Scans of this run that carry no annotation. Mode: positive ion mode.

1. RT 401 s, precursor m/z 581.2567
• 133.0638   0.01
• 169.0490   0.02
• 209.0766   0.02
• 213.1612   0.02
• 225.1292   0.02
• 227.1349   0.02
• 259.0942   0.02
• 267.0974   0.04
• 269.0845   0.02
• 282.1484   0.02
• 283.0923   0.02
• 286.0613   0.02
• 312.1507   0.01
• 313.8055   0.01
• 337.1070   0.26
• 337.1449   0.06
• 338.1106   0.05
• 341.0850   0.01
• 355.1335   0.05
• 374.0498   0.01
• 393.2008   0.02
• 395.1658   0.05
• 396.1658   0.02
• 404.9923   0.01
• 435.2029   0.02
• 436.2121   0.01
• 455.2194   0.02
• 523.1224   0.02
• 526.7297   0.02
• 546.0756   0.02
• 558.1730   0.01
• 558.7516   0.02
• 579.2568   0.20
• 579.3267   0.02
• 579.3644   0.01
• 581.2560   1.00

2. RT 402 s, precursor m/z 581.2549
• 87.0254   0.02
• 117.0708   0.02
• 155.0006   0.03
• 161.1339   0.04
• 171.0973   0.02
• 186.0528   0.03
• 187.0951   0.04
• 191.0658   0.08
• 203.0707   0.02
• 209.0833   0.03
• 215.2432   0.02
• 229.0853   0.03
• 269.0734   0.03
• 300.1283   0.02
• 335.1314   0.04
• 337.1096   0.14
• 337.1487   0.04
• 338.1011   0.05
• 352.0636   0.02
• 355.1370   0.05
• 395.1634   0.03
• 396.1645   0.02
• 431.0300   0.02
• 436.1543   0.03
• 452.3269   0.03
• 453.1566   0.03
• 455.2114   0.02
• 458.8177   0.02
• 460.2013   0.03
• 470.4953   0.02
• 484.2722   0.03
• 561.2849   0.03
• 566.0580   0.03
• 579.2056   0.04
• 579.2582   0.54
• 581.2560   1.00

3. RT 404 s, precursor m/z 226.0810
• 95.0868   0.13
• 109.1025   0.10
• 126.0474   0.12
• 145.0652   0.12
• 153.0396   0.13
• 156.0347   0.12
• 159.0463   0.15
• 161.0287   0.12
• 165.0727   0.11
• 173.0534   0.15
• 175.0397   0.39
• 178.0499   0.13
• 182.0410   0.13
• 184.0351   0.17
• 185.0637   0.11
• 187.0371   0.43
• 187.0695   0.16
• 191.1134   0.14
• 193.0479   0.13
• 194.0560   0.21
• 195.0625   0.13
• 199.0733   0.10
• 202.9474   0.10
• 203.0650   0.74
• 204.0710   0.15
• 205.0500   0.10
• 205.1134   0.11
• 212.0412   0.12
• 212.0706   1.00
• 213.0614   0.13
• 213.1316   0.17
• 214.0668   0.35
• 215.0650   0.13
• 217.0767   0.20
• 218.1062   0.12
• 224.0898   0.23

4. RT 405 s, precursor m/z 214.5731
• 85.0654   0.07
• 113.0938   0.07
• 114.9721   0.04
• 120.0865   0.05
• 125.9868   0.07
• 131.0888   0.05
• 139.0088   0.05
• 145.9532   0.04
• 147.0406   0.05
• 164.0388   0.05
• 166.0301   0.07
• 182.0368   0.05
• 184.0377   0.05
• 194.0739   0.04
• 197.7644   0.05
• 203.0681   0.71
• 210.0039   0.04
• 211.0707   0.04
• 212.0229   0.08
• 212.0708   1.00

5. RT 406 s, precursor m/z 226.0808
• 115.0537   0.19
• 131.0506   0.14
• 135.0438   0.16
• 145.0667   0.16
• 159.0419   0.25
• 163.0440   0.25
• 163.9413   0.17
• 166.0184   0.14
• 171.0732   0.19
• 175.0381   0.71
• 175.0721   0.19
• 176.0305   0.30
• 179.0854   0.23
• 182.0392   0.18
• 184.9388   0.31
• 185.0619   0.19
• 185.9249   0.16
• 187.0409   0.45
• 187.0719   0.14
• 193.9703   0.21
• 194.0661   0.46
• 198.1479   0.22
• 201.0155   0.16
• 202.0409   0.23
• 202.9462   0.18
• 203.0638   0.97
• 203.2556   0.19
• 204.0670   0.19
• 204.9998   0.17
• 205.0613   0.18
• 212.0692   1.00
• 214.0590   0.43
• 215.0750   0.34
• 217.0785   0.18
• 221.0702   0.25
• 224.0825   0.47

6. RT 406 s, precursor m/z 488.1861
• 217.0525   0.01
• 239.0703   0.02
• 244.1054   0.01
• 253.0863   0.01
• 257.0804   0.01
• 259.0942   0.01
• 265.0814   0.02
• 271.0992   0.02
• 295.1271   0.01
• 297.1117   0.02
• 313.1432   0.03
• 317.0835   0.01
• 321.0907   0.01
• 326.1027   0.04
• 331.0963   0.01
• 332.1171   0.14
• 332.2924   0.01
• 332.3382   0.01
• 333.1150   0.03
• 334.1205   0.03
• 335.1044   0.03
• 341.1228   0.45
• 342.1250   0.06
• 343.1248   0.01
• 345.0603   0.01
• 350.1273   0.32
• 351.1301   0.03
• 352.1251   0.01
• 353.1356   0.03
• 359.1317   0.03
• 363.0777   0.02
• 369.0992   0.04
• 387.1111   0.04
• 388.1132   0.02
• 405.1211   0.03
• 488.1866   1.00

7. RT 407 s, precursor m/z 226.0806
• 113.9584   0.07
• 128.0642   0.06
• 129.8612   0.12
• 141.0664   0.06
• 143.0844   0.13
• 146.0076   0.10
• 147.0450   0.14
• 154.0460   0.06
• 155.0775   0.08
• 159.0448   0.14
• 171.0444   0.08
• 173.0603   0.06
• 174.0452   0.07
• 175.0379   0.33
• 176.0476   0.08
• 182.0454   0.08
• 184.0285   0.06
• 184.0869   0.06
• 187.0410   0.06
• 200.0691   0.07
• 200.1084   0.12
• 201.0412   0.12
• 201.0589   0.15
• 203.0661   0.62
• 206.0678   0.12
• 207.0436   0.09
• 211.0755   0.22
• 212.0701   1.00
• 213.0521   0.07
• 214.0576   0.33
• 215.0729   0.10
• 216.9945   0.07
• 223.0798   0.11
• 224.0775   0.18

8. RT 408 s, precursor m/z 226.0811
• 90.9757   0.25
• 114.9758   0.18
• 131.0511   0.45
• 142.0779   0.18
• 147.0403   0.42
• 155.0814   0.25
• 158.0743   0.18
• 159.0475   0.42
• 161.9727   0.19
• 166.0306   0.21
• 166.0741   0.20
• 171.0843   0.23
• 173.0072   0.17
• 173.0589   0.19
• 175.0381   0.61
• 184.2012   0.21
• 184.9905   0.33
• 185.0607   0.31
• 186.9354   0.25
• 187.0723   0.36
• 191.0932   0.20
• 192.0527   0.25
• 199.0414   0.25
• 200.0456   0.30
• 202.0533   0.24
• 203.0630   0.68
• 204.9696   0.25
• 212.0737   1.00
• 212.2586   0.34
• 213.0516   0.63
• 214.0593   0.78
• 215.0774   0.26
• 216.1060   0.34
• 221.0757   0.20
• 224.0432   0.18
• 224.0780   0.46

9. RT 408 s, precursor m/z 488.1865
• 119.0847   0.04
• 189.0436   0.03
• 200.1059   0.03
• 203.0590   0.05
• 216.0748   0.03
• 238.0737   0.03
• 257.0770   0.05
• 259.0410   0.04
• 259.0967   0.10
• 259.1599   0.03
• 265.0750   0.03
• 267.0884   0.03
• 275.8427   0.04
• 279.1094   0.04
• 288.9463   0.04
• 317.0323   0.03
• 321.1068   0.04
• 332.1210   0.11
• 333.1255   0.08
• 336.1415   0.03
• 337.0689   0.04
• 341.1222   0.42
• 342.1259   0.11
• 350.0893   0.05
• 350.1232   0.21
• 351.1292   0.04
• 363.0748   0.05
• 369.1110   0.03
• 372.1050   0.03
• 387.0737   0.04
• 387.1256   0.03
• 446.8640   0.04
• 464.8725   0.07
• 485.1711   0.03
• 485.2247   0.04
• 488.1864   1.00

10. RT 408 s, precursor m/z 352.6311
• 228.0648   0.04
• 256.0595   0.05
• 257.0727   0.07
• 264.1388   0.06
• 279.0945   0.08
• 281.0734   0.04
• 284.0546   0.08
• 286.0464   0.04
• 289.2904   0.04
• 291.0990   0.04
• 296.0950   0.06
• 299.1263   0.04
• 300.0645   0.04
• 300.9032   0.04
• 304.1054   0.05
• 308.0939   0.11
• 312.0837   0.04
• 313.0355   0.05
• 314.1581   0.04
• 323.1924   0.08
• 324.0815   0.17
• 325.0966   0.04
• 329.0578   0.04
• 329.0931   0.05
• 332.1179   0.15
• 332.1652   0.04
• 335.1071   0.07
• 339.1126   0.37
• 341.1221   1.00
• 341.3760   0.04
• 342.0240   0.04
• 342.1255   0.07
• 350.1290   0.34
• 350.3037   0.05
• 351.0952   0.05
• 351.1216   0.07

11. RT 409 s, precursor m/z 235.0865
• 117.9939   0.09
• 131.0824   0.13
• 140.0807   0.09
• 146.0172   0.11
• 149.0510   0.09
• 149.1266   0.07
• 166.0552   0.11
• 169.9277   0.09
• 170.0209   0.11
• 170.9595   0.10
• 172.0279   0.13
• 182.0414   0.09
• 188.9994   0.08
• 189.0671   0.11
• 195.0482   0.08
• 195.1127   0.13
• 202.0479   0.09
• 203.0645   0.88
• 206.8984   0.06
• 207.1105   0.10
• 209.0559   0.10
• 212.0713   1.00
• 213.9215   0.10
• 217.0799   0.16
• 220.9726   0.09
• 221.8995   0.12
• 226.0834   0.25
• 226.1135   0.07
• 229.0840   0.08

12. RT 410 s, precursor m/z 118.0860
• 117.0702   0.07
• 117.9560   0.10
• 118.0323   0.06
• 118.0873   1.00
• 118.1330   0.12

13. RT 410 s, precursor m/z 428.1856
• 96.0493   0.13
• 122.0554   0.12
• 156.0320   0.21
• 167.0511   0.13
• 170.0582   0.18
• 175.0370   0.15
• 187.0732   0.19
• 197.0798   0.15
• 200.1067   0.96
• 201.1084   0.20
• 210.0865   0.12
• 213.0511   0.18
• 214.0721   0.15
• 220.9222   0.12
• 243.0706   0.12
• 266.1487   0.12
• 267.0685   0.13
• 297.8906   0.14
• 299.9048   0.17
• 300.0712   0.14
• 306.0781   0.15
• 308.9084   0.12
• 318.2026   0.16
• 326.1159   0.12
• 332.3815   0.15
• 338.2048   0.14
• 340.9021   0.14
• 345.0852   0.19
• 357.8656   0.12
• 380.0820   0.15
• 399.0901   0.13
• 403.2088   0.15
• 409.9779   0.14
• 416.0954   0.23
• 426.2379   0.12
• 428.1844   1.00

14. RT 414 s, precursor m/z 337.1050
• 137.0595   0.10
• 139.0415   0.11
• 149.1282   0.13
• 163.0719   0.14
• 177.0373   0.11
• 193.9866   0.11
• 195.0561   0.10
• 217.1275   0.10
• 225.1114   0.11
• 228.1541   0.10
• 229.0820   0.16
• 230.0842   0.14
• 234.0128   0.11
• 251.0678   0.09
• 259.0981   0.13
• 273.1599   0.09
• 276.1083   0.09
• 278.0652   0.10
• 280.1399   0.10
• 294.0738   0.16
• 297.8975   0.11
• 301.0927   0.10
• 305.0836   0.11
• 306.1727   0.11
• 308.0739   0.10
• 308.9109   0.22
• 311.9148   0.09
• 315.6940   0.10
• 316.1173   0.10
• 319.2213   0.10
• 326.0637   0.11
• 326.6629   0.13
• 329.0697   0.13
• 335.1271   0.76
• 335.1668   0.10
• 337.1041   1.00

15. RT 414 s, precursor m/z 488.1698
• 120.9716   0.02
• 157.0963   0.03
• 161.1261   0.03
• 179.0987   0.02
• 185.8954   0.02
• 187.1070   0.04
• 189.0540   0.04
• 190.0597   0.03
• 200.0330   0.02
• 201.0420   0.04
• 202.0432   0.03
• 205.0522   0.03
• 214.0572   0.03
• 216.0076   0.03
• 217.1159   0.03
• 229.0379   0.03
• 229.0865   0.04
• 243.1010   0.05
• 244.0611   0.65
• 245.0722   0.11
• 257.0638   0.04
• 258.0700   0.03
• 259.0921   0.03
• 272.0549   0.92
• 273.0588   0.21
• 274.0677   0.06
• 403.1176   0.03
• 429.8751   0.02
• 445.0826   0.02
• 447.0844   0.02
• 451.3088   0.04
• 458.1505   0.03
• 464.8859   0.04
• 470.1678   0.06
• 471.1655   0.03
• 488.1704   1.00

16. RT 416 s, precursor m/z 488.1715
• 189.0551   0.04
• 194.0971   0.04
• 201.0371   0.06
• 203.0643   0.04
• 217.0837   0.03
• 226.0332   0.04
• 233.0836   0.04
• 243.0932   0.04
• 244.0591   0.46
• 245.1229   0.04
• 250.0405   0.04
• 251.0710   0.04
• 257.2276   0.04
• 258.1119   0.05
• 259.0951   0.12
• 261.0752   0.04
• 261.1823   0.04
• 272.0539   0.72
• 273.0620   0.21
• 274.0703   0.05
• 297.1077   0.07
• 302.1913   0.04
• 364.8646   0.04
• 369.2191   0.04
• 399.1258   0.05
• 410.8394   0.05
• 430.8670   0.05
• 434.9543   0.03
• 447.2004   0.04
• 458.1541   0.04
• 464.8665   0.07
• 465.0909   0.03
• 470.0721   0.04
• 470.1554   0.08
• 471.1776   0.09
• 488.1696   1.00

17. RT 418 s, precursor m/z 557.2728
• 82.0755   0.12
• 148.1169   0.11
• 161.0595   0.30
• 171.0827   0.14
• 175.0706   0.17
• 191.1110   0.13
• 237.1299   0.17
• 243.1001   0.23
• 244.0605   0.24
• 245.1355   0.19
• 249.1190   0.17
• 255.1440   0.16
• 258.0779   0.18
• 265.1577   0.18
• 272.0489   0.27
• 273.0628   0.14
• 274.0703   0.40
• 281.1584   0.12
• 353.1798   0.16
• 357.9124   0.12
• 361.8724   0.15
• 379.1507   0.13
• 395.1771   0.16
• 395.2086   0.18
• 411.2138   0.18
• 415.2233   0.17
• 424.1635   0.16
• 427.2089   0.14
• 453.2014   0.12
• 455.2090   0.47
• 517.7507   0.12
• 528.1929   0.14
• 555.1636   0.23
• 555.1985   0.25
• 555.2347   0.17
• 557.2776   1.00

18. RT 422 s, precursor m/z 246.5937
• 115.0578   0.12
• 124.0872   0.10
• 131.0477   0.25
• 132.9627   0.08
• 133.0642   0.09
• 149.0127   0.06
• 157.0605   0.09
• 161.0359   0.13
• 175.0445   0.09
• 177.0616   0.18
• 183.0677   0.06
• 184.0377   0.25
• 186.0228   0.10
• 187.0422   0.17
• 189.0540   1.00
• 191.0540   0.07
• 193.0403   0.27
• 200.0737   0.11
• 201.1248   0.09
• 203.0653   0.23
• 205.0029   0.07
• 206.0337   0.20
• 213.0521   0.10
• 213.0784   0.16
• 214.0514   0.25
• 214.9845   0.07
• 215.0352   0.07
• 215.0739   0.09
• 229.0659   0.08
• 229.0872   0.10
• 231.0696   0.07
• 234.0585   0.13
• 235.0943   0.20
• 236.0921   0.12
• 239.9352   0.12
• 243.0263   0.09

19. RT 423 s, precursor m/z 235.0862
• 114.9691   0.04
• 128.9440   0.04
• 134.0134   0.04
• 139.0439   0.04
• 148.0237   0.04
• 152.0298   0.04
• 152.0508   0.04
• 155.0855   0.14
• 155.2018   0.06
• 156.0400   0.04
• 161.0334   0.04
• 162.9220   0.04
• 166.0288   0.18
• 170.0459   0.05
• 174.0118   0.06
• 175.0336   0.64
• 175.1033   0.07
• 181.1107   0.04
• 184.0380   1.00
• 188.9428   0.04
• 193.0043   0.05
• 194.0614   0.08
• 203.0657   0.67
• 203.2304   0.05
• 204.0656   0.04
• 206.1472   0.04
• 207.0355   0.05
• 212.0709   0.50
• 213.0548   0.04
• 221.0760   0.09
• 224.0647   0.05
• 226.0807   0.11
• 233.0681   0.04
• 235.0870   0.51

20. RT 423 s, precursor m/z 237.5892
• 128.0639   0.05
• 129.0110   0.04
• 129.0679   0.05
• 141.0676   0.05
• 146.0190   0.04
• 147.0388   0.14
• 152.0645   0.04
• 155.0840   0.07
• 157.0223   0.05
• 161.0338   0.13
• 166.0278   0.21
• 168.0564   0.05
• 169.0668   0.04
• 175.0340   1.00
• 177.0407   0.05
• 183.0333   0.04
• 183.0828   0.06
• 184.0393   0.81
• 185.0519   0.11
• 187.0385   0.08
• 193.0435   0.22
• 194.0602   0.20
• 198.0494   0.05
• 203.0640   0.61
• 206.0710   0.07
• 211.0726   0.05
• 212.0686   0.29
• 215.0738   0.36
• 221.0760   0.05
• 224.0782   0.19
• 226.0804   0.17
• 226.2673   0.06
• 227.0683   0.05
• 232.0941   0.04
• 233.0892   0.06
• 235.0860   0.44

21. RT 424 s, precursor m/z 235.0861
• 153.0344   0.06
• 161.0374   0.13
• 163.0504   0.05
• 166.0409   0.07
• 170.0440   0.11
• 171.0833   0.05
• 175.0353   1.00
• 176.0369   0.06
• 183.0300   0.06
• 183.0786   0.07
• 184.0380   0.65
• 187.0435   0.12
• 191.0461   0.12
• 193.0444   0.23
• 194.0638   0.17
• 203.0672   0.78
• 203.2452   0.08
• 206.8881   0.07
• 212.0675   0.16
• 214.0425   0.07
• 226.0872   0.10
• 232.0786   0.07
• 235.0876   0.48

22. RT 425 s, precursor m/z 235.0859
• 124.0321   0.09
• 133.0226   0.14
• 152.0291   0.14
• 155.0387   0.08
• 157.0710   0.15
• 161.1697   0.09
• 166.1455   0.13
• 173.1846   0.12
• 175.0309   0.62
• 179.0754   0.10
• 182.0678   0.05
• 183.0798   0.15
• 184.0368   0.90
• 185.0555   0.11
• 191.0432   0.08
• 193.0493   0.09
• 194.0661   0.11
• 194.1003   0.09
• 203.0650   1.00
• 203.9375   0.08
• 210.8409   0.08
• 211.0874   0.08
• 212.0680   0.34
• 214.0633   0.07
• 215.0683   0.07
• 221.0700   0.09
• 227.0798   0.08
• 231.1352   0.09
• 233.0419   0.07
• 235.0878   0.54

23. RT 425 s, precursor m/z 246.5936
• 92.0234   0.23
• 111.0626   0.20
• 112.9709   0.14
• 132.0487   0.13
• 143.0759   0.18
• 146.9604   0.18
• 147.0385   0.15
• 159.0452   0.19
• 161.0493   0.15
• 170.0437   0.11
• 175.0318   0.34
• 175.0725   0.13
• 182.8946   0.13
• 186.0270   0.30
• 187.0331   0.14
• 189.0537   1.00
• 190.0592   0.38
• 190.0927   0.11
• 194.9959   0.14
• 199.0731   0.11
• 214.0531   0.16
• 228.0803   0.20
• 228.9633   0.15
• 229.0852   0.24
• 231.0863   0.15
• 234.0716   0.46
• 235.0249   0.16
• 235.0865   0.20
• 236.0872   0.16
• 240.9676   0.17
• 245.0835   0.35

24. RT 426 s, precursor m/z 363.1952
• 81.0687   0.10
• 87.0467   0.12
• 97.9904   0.08
• 121.0670   0.09
• 133.0686   0.09
• 134.1054   0.08
• 137.0512   0.09
• 143.0160   1.00
• 144.0151   0.10
• 184.0402   0.11
• 203.1831   0.08
• 205.0819   0.08
• 207.1233   0.09
• 210.0865   0.10
• 215.0198   0.14
• 235.0115   0.08
• 243.1714   0.71
• 244.1783   0.25
• 258.9321   0.10
• 261.1583   0.10
• 279.9742   0.12
• 284.0785   0.09
• 296.1266   0.09
• 303.8764   0.09
• 304.1490   0.08
• 323.1662   0.09
• 323.6972   0.10
• 329.8842   0.08
• 331.0915   0.11
• 339.9136   0.08
• 341.0150   0.08
• 343.1436   0.09
• 352.0634   0.09
• 354.1400   0.08
• 356.0164   0.09
• 363.1947   0.62

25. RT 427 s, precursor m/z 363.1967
• 81.0322   0.08
• 116.0626   0.08
• 121.0225   0.08
• 123.0757   0.09
• 143.0131   1.00
• 144.0096   0.13
• 145.0068   0.11
• 158.9331   0.11
• 161.0248   0.12
• 168.0774   0.09
• 169.1065   0.09
• 200.1437   0.08
• 217.0336   0.09
• 220.8092   0.10
• 221.0146   0.16
• 235.0837   0.12
• 243.1704   0.74
• 244.1788   0.10
• 261.1789   0.16
• 282.8731   0.10
• 307.1617   0.14
• 309.0269   0.08
• 314.9772   0.09
• 316.8772   0.09
• 319.1000   0.10
• 323.0299   0.10
• 327.0877   0.09
• 330.8740   0.11
• 331.0818   0.11
• 332.1272   0.10
• 332.1490   0.12
• 340.3651   0.09
• 340.3972   0.10
• 341.1294   0.09
• 350.0446   0.12
• 363.1939   0.25

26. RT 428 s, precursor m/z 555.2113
• 77.0359   0.06
• 97.1039   0.07
• 101.0581   0.05
• 168.0788   0.07
• 196.1060   0.13
• 201.0894   0.06
• 229.0737   0.07
• 231.0777   0.05
• 234.1297   0.05
• 244.0581   0.19
• 266.1536   0.19
• 268.1657   0.05
• 272.0534   0.69
• 272.1273   0.07
• 273.0593   0.15
• 274.0714   0.37
• 289.0810   0.05
• 298.0789   0.06
• 299.2057   0.05
• 307.0825   0.06
• 310.1201   0.05
• 353.1268   0.05
• 396.0644   0.06
• 399.0316   0.07
• 400.3251   0.05
• 481.1714   0.08
• 481.9632   0.05
• 494.5758   0.05
• 519.1763   0.06
• 535.1101   0.06
• 537.2015   0.07
• 538.2032   0.12
• 552.2255   0.07
• 553.2611   0.11
• 553.3581   0.12
• 555.2120   1.00

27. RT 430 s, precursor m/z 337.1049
• 141.0962   0.05
• 146.1071   0.07
• 163.1446   0.04
• 170.0758   0.10
• 194.0988   0.05
• 195.1207   0.08
• 197.0939   0.06
• 202.0842   0.07
• 210.0905   0.05
• 211.1377   0.08
• 221.0828   0.10
• 238.1705   0.06
• 248.8848   0.06
• 256.0602   0.06
• 259.7983   0.12
• 264.1406   0.05
• 267.1252   0.10
• 267.9164   0.07
• 278.2217   0.06
• 283.0844   0.04
• 284.0556   0.08
• 284.0954   0.20
• 285.3326   0.08
• 291.9163   0.08
• 296.8764   0.07
• 304.0018   0.06
• 308.9074   0.08
• 310.1147   0.10
• 311.0587   0.07
• 312.1230   0.05
• 313.9343   0.06
• 315.1103   0.08
• 316.0015   0.08
• 320.2337   0.07
• 335.1347   0.07
• 337.1041   1.00

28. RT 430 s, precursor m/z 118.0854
• 78.9913   0.10
• 93.9529   0.11
• 118.0882   1.00

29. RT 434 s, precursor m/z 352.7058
• 102.9679   0.37
• 123.1176   0.52
• 135.0443   0.40
• 137.0723   0.40
• 145.0940   0.47
• 148.1205   0.38
• 176.0224   0.38
• 177.0491   0.37
• 195.0503   1.00
• 201.1633   0.68
• 215.1172   0.38
• 218.0708   0.55
• 236.8699   0.50
• 239.0845   0.50
• 251.1713   0.45
• 252.0629   0.43
• 271.1440   0.37
• 282.9119   0.37
• 284.0506   0.62
• 287.0835   0.60
• 301.0220   0.40
• 310.0508   0.45
• 310.9774   0.37
• 311.3568   0.55
• 314.1105   0.48
• 314.1819   0.83
• 315.8770   0.60
• 323.1848   0.93
• 323.3723   0.37
• 323.6843   0.52
• 323.8265   0.47
• 332.1826   0.42
• 336.1302   0.43
• 339.0653   0.55
• 339.9003   0.47
• 343.2293   0.47

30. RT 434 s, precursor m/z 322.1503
• 107.0843   0.08
• 142.0796   0.09
• 145.1041   0.11
• 176.1078   0.14
• 185.0608   0.10
• 201.1303   0.07
• 203.1767   0.10
• 206.0418   0.09
• 207.0640   0.08
• 213.0397   0.09
• 219.1771   0.13
• 231.0772   0.08
• 232.0882   0.10
• 248.0597   0.12
• 254.0499   0.09
• 259.0546   0.08
• 264.0714   0.09
• 265.0771   0.10
• 272.1520   0.15
• 273.0546   0.07
• 275.1030   0.10
• 281.0812   0.17
• 281.1665   0.22
• 282.8936   0.08
• 285.1580   0.08
• 292.1039   0.37
• 292.8081   0.09
• 294.0791   0.17
• 296.1881   0.15
• 298.9188   0.10
• 299.0847   0.16
• 301.0133   0.08
• 301.1107   0.23
• 313.0855   0.08
• 314.1723   0.17
• 322.1486   1.00

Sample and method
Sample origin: Citrus sinensis
Mass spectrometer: maXis 4G
Preparation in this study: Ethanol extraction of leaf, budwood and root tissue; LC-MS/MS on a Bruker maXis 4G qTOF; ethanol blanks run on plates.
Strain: Hamlin scion
Material: Roots
Extract: ethanol
Study: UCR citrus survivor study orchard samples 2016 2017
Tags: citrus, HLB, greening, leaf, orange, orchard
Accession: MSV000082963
